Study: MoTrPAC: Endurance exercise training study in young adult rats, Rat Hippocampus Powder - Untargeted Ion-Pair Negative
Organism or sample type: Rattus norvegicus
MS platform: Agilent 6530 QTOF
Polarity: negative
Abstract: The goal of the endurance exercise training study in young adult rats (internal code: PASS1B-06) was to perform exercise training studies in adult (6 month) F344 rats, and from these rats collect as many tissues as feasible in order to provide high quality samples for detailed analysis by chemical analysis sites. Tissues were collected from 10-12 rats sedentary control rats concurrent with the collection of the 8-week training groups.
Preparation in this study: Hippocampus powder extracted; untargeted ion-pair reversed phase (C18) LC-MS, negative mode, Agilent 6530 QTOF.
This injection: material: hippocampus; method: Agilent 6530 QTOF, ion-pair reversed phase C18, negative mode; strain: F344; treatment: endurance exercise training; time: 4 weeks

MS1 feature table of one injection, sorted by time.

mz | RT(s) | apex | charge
368.920 | 8 | 9.4e2 | -
756.943 | 9 | 8.9e2 | -
692.924 | 12 | 9.1e2 | -
682.961 | 12 | 9.0e2 | -
127.002 | 18 | 1.1e3 | -
310.202 | 20 | 2.0e3 | -
616.914 | 24 | 1.3e3 | -
518.951 | 24 | 9.5e2 | -
734.923 | 24 | 8.8e2 | -
594.934 | 26 | 1.3e3 | -
656.960 | 27 | 1.1e3 | -
540.967 | 27 | 1.0e3 | -
708.888 | 30 | 9.2e2 | -
592.938 | 31 | 1.3e3 | -
614.922 | 31 | 1.2e3 | -
704.976 | 31 | 9.2e2 | -
722.945 | 31 | 9.1e2 | -
706.886 | 31 | 9.0e2 | -
632.886 | 32 | 1.0e3 | -
634.880 | 32 | 1.0e3 | -
638.963 | 33 | 1.0e3 | -
450.921 | 35 | 9.4e2 | -
476.964 | 36 | 9.6e2 | -
656.956 | 36 | 9.5e2 | -
550.885 | 37 | 1.0e3 | -
756.945 | 37 | 9.1e2 | -
558.964 | 38 | 1.1e3 | -
658.942 | 38 | 1.0e3 | -
632.943 | 39 | 9.5e2 | -
610.908 | 40 | 1.0e3 | -
698.933 | 43 | 9.4e2 | -
732.905 | 43 | 9.2e2 | -
618.918 | 44 | 1.1e3 | -
692.913 | 45 | 1.1e3 | -
540.969 | 46 | 1.3e3 | -
622.974 | 47 | 1.1e3 | -
612.912 | 49 | 8.9e2 | -
392.967 | 51 | 1.1e3 | -
634.899 | 52 | 1.1e3 | -
574.953 | 53 | 1.2e3 | -
116.929 | 54 | 1.6e3 | -
562.985 | 57 | 9.6e2 | -
1037.931 | 59 | 1.8e3 | -
684.976 | 60 | 3.5e3 | -
744.980 | 60 | 3.3e3 | -
1062.939 | 61 | 2.3e3 | -
1050.936 | 64 | 4.0e3 | -
856.971 | 64 | 3.5e3 | -
774.964 | 64 | 3.4e3 | -
690.955 | 64 | 2.8e3 | -
676.979 | 64 | 2.8e3 | -
743.012 | 64 | 2.7e3 | -
1094.938 | 64 | 2.0e3 | -
836.952 | 64 | 1.5e3 | -
481.013 | 65 | 3.5e3 | -
397.007 | 65 | 3.3e3 | -
299.023 | 65 | 2.9e3 | -
354.966 | 67 | 4.0e3 | -
863.994 | 67 | 3.5e3 | -
1163.431 | 67 | 2.8e3 | -
967.964 | 67 | 2.8e3 | -
1074.429 | 67 | 2.8e3 | -
1165.931 | 67 | 2.7e3 | -
1048.962 | 67 | 2.7e3 | -
1038.851 | 67 | 2.6e3 | -
1066.448 | 67 | 2.4e3 | 2
1148.448 | 67 | 2.3e3 | -
1000.958 | 67 | 2.2e3 | -
1049.400 | 67 | 1.9e3 | 2
717.029 | 67 | 1.7e3 | -
1146.882 | 68 | 4.0e3 | -
1082.425 | 68 | 4.0e3 | 2
1115.438 | 68 | 3.9e3 | 2
983.937 | 68 | 3.9e3 | 1
962.972 | 68 | 3.7e3 | -
1172.417 | 68 | 3.7e3 | -
1164.427 | 68 | 3.6e3 | 2
1048.899 | 68 | 3.6e3 | 1
1081.421 | 68 | 3.6e3 | -
1039.914 | 68 | 3.4e3 | -
1180.408 | 68 | 3.3e3 | 2
1107.945 | 68 | 3.3e3 | -
1114.438 | 68 | 3.3e3 | -
999.913 | 68 | 3.2e3 | -
995.929 | 68 | 3.2e3 | -
1197.936 | 68 | 3.2e3 | -
1090.412 | 68 | 3.0e3 | -
536.954 | 68 | 2.9e3 | -
1155.436 | 68 | 2.8e3 | -
950.917 | 68 | 2.8e3 | -
1033.431 | 68 | 2.7e3 | 2
934.942 | 68 | 2.5e3 | -
602.991 | 68 | 2.2e3 | -
1016.454 | 68 | 2.1e3 | 2
1025.451 | 68 | 2.1e3 | -
1042.414 | 68 | 2.1e3 | -
749.028 | 68 | 2.1e3 | -
1093.915 | 68 | 2.0e3 | -
1140.397 | 68 | 1.9e3 | -
881.045 | 68 | 1.9e3 | -
521.034 | 72 | 2.7e3 | -
242.080 | 74 | 3.1e3 | -
573.220 | 74 | 2.7e3 | -
316.116 | 74 | 2.7e3 | -
544.081 | 74 | 2.7e3 | -
410.127 | 75 | 4.1e3 | -
794.108 | 75 | 2.6e3 | -
278.982 | 75 | 2.6e3 | -
286.979 | 75 | 2.6e3 | -
778.136 | 75 | 2.1e3 | -
528.106 | 75 | 1.9e3 | -
346.074 | 75 | 1.2e3 | -
591.089 | 76 | 2.5e3 | -
364.091 | 76 | 2.4e3 | -
679.133 | 76 | 2.3e3 | -
459.140 | 76 | 2.3e3 | -
537.007 | 76 | 1.7e3 | -
271.004 | 77 | 2.0e3 | -
394.106 | 77 | 1.4e3 | -
507.145 | 78 | 3.9e3 | -
726.216 | 78 | 3.6e3 | -
466.124 | 78 | 2.3e3 | -
727.234 | 78 | 2.2e3 | -
993.306 | 78 | 9.9e2 | -
863.342 | 79 | 1.7e3 | -
664.303 | 79 | 1.6e3 | -
1125.478 | 79 | 1.2e3 | -
1188.574 | 79 | 1.2e3 | -
1167.010 | 79 | 9.7e2 | -
1193.616 | 80 | 2.6e3 | -
669.339 | 80 | 2.4e3 | -
470.132 | 80 | 2.3e3 | -
476.187 | 80 | 1.4e3 | -
800.408 | 80 | 1.3e3 | -
869.394 | 80 | 1.2e3 | -
664.213 | 80 | 1.0e3 | -
738.327 | 80 | 1.0e3 | -
487.177 | 80 | 9.6e2 | -
669.205 | 80 | 9.3e2 | -
385.147 | 80 | 9.1e2 | -
680.182 | 80 | 9.0e2 | -
1073.394 | 81 | 2.9e3 | 1
1079.448 | 81 | 2.8e3 | 1
407.202 | 81 | 2.2e3 | -
686.235 | 81 | 1.9e3 | -
670.267 | 81 | 1.8e3 | -
277.060 | 81 | 1.7e3 | -
472.179 | 81 | 1.4e3 | -
1057.420 | 81 | 1.0e3 | -
464.247 | 82 | 3.2e3 | -
1045.010 | 82 | 3.2e3 | 1
283.114 | 82 | 2.3e3 | -
333.179 | 82 | 1.7e3 | -
539.197 | 82 | 1.5e3 | -
796.283 | 82 | 1.1e3 | -
353.097 | 83 | 2.1e3 | -
307.073 | 84 | 3.3e3 | -
397.115 | 84 | 1.1e3 | -
909.300 | 85 | 3.7e3 | -
867.255 | 85 | 3.6e3 | 1
951.346 | 85 | 2.6e3 | -
265.026 | 85 | 2.5e3 | -
543.170 | 85 | 2.4e3 | -
1040.372 | 85 | 2.2e3 | -
425.146 | 85 | 1.5e3 | -
820.278 | 85 | 1.4e3 | -
196.028 | 85 | 1.2e3 | -
607.196 | 85 | 1.1e3 | -
506.144 | 86 | 3.5e3 | -
758.168 | 86 | 2.7e3 | -
553.120 | 86 | 2.6e3 | -
1050.318 | 86 | 2.5e3 | -
835.158 | 86 | 2.3e3 | -
617.149 | 86 | 2.3e3 | -
422.050 | 86 | 2.3e3 | -
915.158 | 86 | 2.1e3 | -
889.236 | 86 | 2.0e3 | -
1030.256 | 86 | 1.9e3 | 1
941.231 | 86 | 1.7e3 | -
1018.224 | 87 | 3.4e3 | -
899.185 | 87 | 3.0e3 | 1
1040.204 | 87 | 2.7e3 | 1
694.139 | 87 | 2.6e3 | -
1159.241 | 87 | 1.9e3 | -
998.159 | 87 | 1.7e3 | -
774.143 | 87 | 1.7e3 | -
1056.175 | 87 | 1.7e3 | -
1102.315 | 87 | 1.5e3 | -
976.179 | 87 | 1.5e3 | -
857.141 | 87 | 1.4e3 | -
1197.197 | 87 | 1.4e3 | -
800.214 | 87 | 1.3e3 | -
716.123 | 87 | 1.1e3 | -
633.121 | 87 | 1.1e3 | -
1020.143 | 87 | 9.5e2 | -
643.069 | 88 | 2.7e3 | -
967.153 | 88 | 2.1e3 | -
1082.251 | 88 | 1.4e3 | -
1098.223 | 88 | 1.3e3 | -
921.168 | 88 | 1.1e3 | -
1062.185 | 88 | 1.1e3 | -
566.163 | 88 | 1.1e3 | -
957.205 | 88 | 1.1e3 | -
1120.203 | 88 | 9.9e2 | -
937.137 | 88 | 9.7e2 | -
830.228 | 89 | 2.2e3 | -
486.079 | 89 | 1.6e3 | -
1181.218 | 89 | 1.5e3 | 1
1139.177 | 89 | 1.3e3 | -
848.120 | 89 | 1.1e3 | -
173.009 | 89 | 9.2e2 | -
951.183 | 90 | 3.9e3 | 1
1112.266 | 90 | 3.0e3 | 1
971.247 | 90 | 2.9e3 | 1
888.156 | 90 | 2.2e3 | -
1108.171 | 90 | 2.1e3 | 1
1134.248 | 90 | 1.7e3 | 1
1130.152 | 90 | 1.6e3 | -
116.073 | 90 | 1.6e3 | -
689.210 | 90 | 1.6e3 | -
973.166 | 90 | 1.6e3 | -
993.229 | 90 | 1.5e3 | -
1114.184 | 90 | 1.4e3 | -
1094.121 | 90 | 1.3e3 | -
1150.213 | 90 | 1.0e3 | -
665.051 | 90 | 9.6e2 | -
1146.126 | 90 | 9.4e2 | -
1154.311 | 90 | 9.3e2 | -
810.164 | 91 | 2.5e3 | 1
790.098 | 91 | 1.8e3 | -
826.135 | 91 | 1.7e3 | -
242.081 | 91 | 1.6e3 | -
989.136 | 91 | 1.4e3 | -
1104.077 | 91 | 1.2e3 | -
985.123 | 91 | 1.2e3 | -
953.100 | 91 | 9.6e2 | -
926.109 | 91 | 9.2e2 | -
1169.191 | 92 | 4.0e3 | 1
1092.201 | 92 | 3.9e3 | 1
1072.136 | 92 | 3.1e3 | 1
1066.124 | 92 | 2.9e3 | -
669.144 | 92 | 1.8e3 | -
174.041 | 92 | 1.8e3 | -
1126.136 | 92 | 1.1e3 | -
648.164 | 92 | 1.1e3 | -
746.135 | 93 | 3.0e3 | 1
1088.106 | 93 | 2.5e3 | 1
947.087 | 93 | 2.4e3 | -
1165.094 | 93 | 2.1e3 | 1
931.117 | 93 | 2.0e3 | -
943.074 | 93 | 1.2e3 | -
1152.135 | 93 | 1.1e3 | -
649.079 | 93 | 1.1e3 | -
661.035 | 93 | 1.0e3 | -
685.116 | 93 | 9.1e2 | -
779.991 | 93 | 9.1e2 | -
1046.059 | 94 | 2.2e3 | 1
1127.144 | 94 | 1.9e3 | 1
806.070 | 94 | 1.9e3 | -
867.088 | 95 | 3.6e3 | -
1149.126 | 95 | 3.4e3 | 1
925.106 | 95 | 3.4e3 | -
986.124 | 95 | 3.0e3 | 1
1068.040 | 95 | 1.9e3 | -
314.029 | 95 | 1.8e3 | -
1062.025 | 95 | 1.5e3 | -
965.058 | 95 | 1.3e3 | -
923.010 | 95 | 9.7e2 | -
1067.125 | 95 | 9.6e2 | -
1064.028 | 95 | 9.3e2 | -
704.088 | 96 | 4.0e3 | 1
1008.108 | 96 | 3.5e3 | 1
784.088 | 96 | 3.3e3 | -
585.050 | 96 | 3.0e3 | -
883.060 | 96 | 2.7e3 | -
1171.109 | 96 | 2.2e3 | -
1106.075 | 96 | 1.6e3 | -
318.987 | 96 | 1.6e3 | -
802.058 | 96 | 1.4e3 | -
1084.090 | 96 | 1.4e3 | -
969.074 | 96 | 1.3e3 | -
1193.090 | 96 | 1.2e3 | -
824.038 | 96 | 1.1e3 | -
239.938 | 97 | 2.6e3 | -
742.040 | 97 | 2.6e3 | 1
460.004 | 97 | 2.6e3 | -
601.021 | 97 | 2.5e3 | -
905.042 | 97 | 2.4e3 | -
1187.077 | 97 | 2.1e3 | 1
607.034 | 97 | 1.9e3 | -
1126.057 | 97 | 1.4e3 | -
801.977 | 97 | 1.1e3 | -
963.058 | 97 | 9.6e2 | -
726.070 | 98 | 3.4e3 | -
1024.076 | 98 | 2.6e3 | 1
748.052 | 98 | 2.4e3 | -
1030.089 | 98 | 2.3e3 | 1
623.004 | 98 | 2.1e3 | -
1110.087 | 98 | 1.5e3 | 1
477.970 | 98 | 1.2e3 | -
942.990 | 98 | 1.1e3 | -
901.024 | 98 | 1.1e3 | -
985.039 | 98 | 9.1e2 | -
1061.012 | 98 | 9.1e2 | -
764.023 | 99 | 2.3e3 | 1
889.070 | 99 | 1.9e3 | 1
644.985 | 99 | 1.3e3 | -
781.990 | 99 | 1.3e3 | -
542.001 | 99 | 1.1e3 | -
1105.996 | 99 | 1.1e3 | -
1144.026 | 99 | 1.0e3 | -
987.048 | 99 | 9.3e2 | -
1042.043 | 99 | 9.1e2 | -
383.098 | 100 | 2.9e3 | -
466.014 | 100 | 2.0e3 | -
786.003 | 100 | 1.8e3 | -
927.023 | 100 | 1.6e3 | -
1052.072 | 100 | 1.0e3 | -
911.053 | 100 | 1.0e3 | -
807.988 | 100 | 9.1e2 | -
481.986 | 101 | 1.6e3 | -
1090.019 | 101 | 1.3e3 | -
59.015 | 101 | 1.2e3 | -
400.983 | 101 | 1.2e3 | -
1084.009 | 101 | 9.6e2 | -
969.064 | 101 | 1.2e3 | -
770.036 | 101 | 9.6e2 | -
729.166 | 101 | 8.9e2 | -
949.003 | 102 | 9.2e2 | -
243.063 | 103 | 1.9e3 | -
965.995 | 104 | 1.0e3 | -
469.033 | 104 | 9.2e2 | -
111.020 | 105 | 2.3e3 | -
117.930 | 105 | 1.7e3 | -
222.080 | 105 | 1.3e3 | -
401.985 | 106 | 1.0e3 | -
230.047 | 107 | 2.0e3 | -
488.011 | 107 | 1.1e3 | -
552.041 | 107 | 9.4e2 | -
558.060 | 107 | 9.1e2 | -
148.044 | 108 | 2.3e3 | -
319.078 | 108 | 1.7e3 | -
409.013 | 108 | 1.4e3 | -
375.135 | 108 | 1.4e3 | -
194.906 | 108 | 1.1e3 | -
559.070 | 108 | 1.1e3 | -
481.995 | 108 | 9.2e2 | -
61.989 | 109 | 1.3e3 | -
388.037 | 110 | 1.5e3 | -
477.065 | 110 | 1.3e3 | -
470.039 | 110 | 1.3e3 | -
381.009 | 110 | 1.2e3 | -
646.000 | 110 | 1.1e3 | -
565.996 | 110 | 1.1e3 | -
490.011 | 110 | 9.4e2 | -
141.017 | 111 | 2.8e3 | -
456.996 | 111 | 1.1e3 | -
570.014 | 111 | 9.9e2 | -
572.942 | 112 | 1.2e3 | -
720.976 | 113 | 1.1e3 | -
640.974 | 113 | 1.1e3 | -
647.994 | 113 | 9.3e2 | -
480.986 | 114 | 1.7e3 | -
463.013 | 114 | 1.6e3 | -
621.002 | 114 | 1.5e3 | -
234.975 | 114 | 1.3e3 | -
464.019 | 114 | 1.1e3 | -
478.990 | 114 | 8.9e2 | -
474.969 | 115 | 1.6e3 | -
539.000 | 115 | 1.5e3 | -
627.013 | 115 | 9.9e2 | -
299.006 | 117 | 1.2e3 | -
321.019 | 119 | 1.7e3 | -
315.003 | 119 | 1.6e3 | -
496.977 | 119 | 1.4e3 | -
545.013 | 119 | 1.3e3 | -
451.042 | 120 | 1.7e3 | -
473.022 | 120 | 1.6e3 | -
220.009 | 120 | 1.2e3 | -
658.953 | 120 | 1.0e3 | -
293.052 | 121 | 3.2e3 | -
234.957 | 121 | 3.0e3 | -
490.974 | 121 | 1.6e3 | -
574.996 | 121 | 1.0e3 | -
391.020 | 121 | 1.0e3 | -
644.988 | 121 | 9.2e2 | -
397.007 | 122 | 3.6e3 | 1
490.966 | 122 | 2.4e3 | -
609.054 | 122 | 1.5e3 | -
375.020 | 122 | 1.4e3 | -
654.971 | 122 | 1.3e3 | -
375.052 | 122 | 1.2e3 | -
690.928 | 122 | 1.1e3 | -
580.988 | 122 | 1.1e3 | -
642.994 | 122 | 1.1e3 | -
578.979 | 122 | 1.0e3 | -
430.974 | 122 | 9.4e2 | -
562.988 | 122 | 8.9e2 | -
572.965 | 123 | 1.8e3 | -
590.951 | 123 | 1.2e3 | -
